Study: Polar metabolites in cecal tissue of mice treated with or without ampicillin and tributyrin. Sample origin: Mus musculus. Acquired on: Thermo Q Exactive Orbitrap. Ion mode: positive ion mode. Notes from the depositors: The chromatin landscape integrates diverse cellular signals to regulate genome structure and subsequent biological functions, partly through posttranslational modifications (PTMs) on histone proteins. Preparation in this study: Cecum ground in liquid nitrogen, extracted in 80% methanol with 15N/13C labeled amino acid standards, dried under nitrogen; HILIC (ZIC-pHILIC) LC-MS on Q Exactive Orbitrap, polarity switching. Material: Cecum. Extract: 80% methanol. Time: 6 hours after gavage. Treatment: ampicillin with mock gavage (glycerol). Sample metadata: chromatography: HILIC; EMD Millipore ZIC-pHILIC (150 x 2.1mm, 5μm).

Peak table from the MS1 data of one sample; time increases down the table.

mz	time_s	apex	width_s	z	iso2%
205.082	878	8.9e4	13	-	-
320.091	878	6.7e4	11	-	-
174.112	878	6.7e4	29	-	-
144.065	878	6.6e4	30	-	-
291.137	878	6.4e4	11	-	-
417.186	878	6.2e4	15	-	-
170.081	878	4.2e4	23	-	-
453.101	878	4.9e4	17	-	-
261.144	880	5.5e5	13	1	-
70.065	880	4.0e5	8	-	-
254.019	880	1.9e5	17	-	-
326.127	880	1.6e5	15	-	-
288.228	880	1.2e5	19	-	-
427.151	880	1.1e5	15	-	-
240.142	880	1.1e5	48	-	-
330.094	880	1.0e5	13	-	-
173.021	880	8.3e4	15	-	-
323.145	880	7.6e4	13	-	-
280.139	880	7.3e4	19	-	-
391.158	880	6.9e4	13	-	-
256.165	880	6.8e4	42	-	-
172.097	880	6.8e4	46	-	-
101.107	880	6.6e4	59	-	-
206.102	880	5.4e4	23	-	-
126.077	880	5.0e4	25	-	-
215.094	880	4.3e4	17	-	-
343.123	880	4.2e4	13	-	-
768.089	880	1.5e5	17	1	16
439.105	880	1.1e5	11	1	-
692.128	880	8.6e4	13	1	-
760.584	880	5.4e4	36	1	19
445.742	880	5.1e4	9	-	-
758.569	880	4.5e4	38	1	-
607.086	880	4.3e4	15	2	-
144.618	882	5.5e5	19	-	-
242.059	882	5.4e5	13	-	-
83.060	882	3.9e5	90	-	-
164.092	882	2.8e5	17	-	-
320.037	882	1.8e5	17	-	-
145.119	882	1.1e5	13	-	-
431.118	882	1.1e5	15	-	-
144.048	882	1.0e5	65	-	-
191.111	882	9.7e4	46	-	-
144.102	882	8.9e4	57	-	-
246.145	882	8.4e4	13	-	-
165.100	882	7.7e4	13	-	-
213.094	882	7.4e4	25	-	-
260.053	882	5.9e4	19	-	-
92.046	882	5.2e4	11	-	-
139.086	882	4.7e4	17	-	-
690.112	882	5.4e5	15	1	-
524.057	882	2.3e5	15	1	-
444.082	882	1.9e5	11	2	-
689.116	882	1.6e5	15	-	-
668.108	882	1.5e5	13	2	-
448.166	882	5.2e4	21	1	-
672.102	882	4.9e4	9	1	-
443.584	882	4.5e4	11	-	-
198.052	883	5.7e5	17	-	-
214.059	883	2.5e5	21	-	-
241.063	883	1.3e5	13	-	-
58.065	883	1.3e5	9	-	-
170.117	883	1.2e5	59	-	-
284.080	883	8.9e4	15	-	-
114.074	883	8.6e4	9	-	-
278.211	883	7.7e4	55	-	-
338.341	883	7.5e4	49	-	-
142.123	883	5.5e4	48	-	-
91.095	883	5.5e4	19	-	-
63.048	883	5.1e4	21	-	-
142.050	883	4.8e4	9	-	-
345.062	883	4.8e4	7	-	-
319.040	883	4.4e4	15	-	-
87.091	883	4.3e4	21	-	-
230.125	883	4.2e4	28	-	-
129.102	883	4.2e4	30	-	-
510.086	884	1.3e5	13	2	-
778.181	884	7.3e4	11	1	-
632.215	884	6.0e4	13	1	-
72.988	885	5.3e5	7	-	-
133.097	885	4.1e5	17	-	-
277.103	885	3.8e5	19	-	-
115.086	885	3.5e5	19	-	-
158.092	885	2.5e5	17	-	-
374.066	885	2.4e5	15	-	-
114.055	885	2.3e5	21	-	-
194.057	885	1.8e5	15	-	-
160.073	885	1.5e5	13	-	-
214.099	885	1.2e5	34	-	-
345.560	885	1.2e5	17	-	-
200.103	885	9.5e4	15	-	-
100.039	885	9.3e4	42	-	-
428.036	885	8.8e4	13	-	-
226.180	885	7.8e4	48	-	-
96.044	885	6.7e4	55	-	-
143.154	885	6.3e4	27	-	-
373.070	885	6.0e4	13	-	-
168.096	885	5.8e4	30	-	-
176.026	885	5.8e4	11	-	-
173.137	885	5.4e4	34	-	-
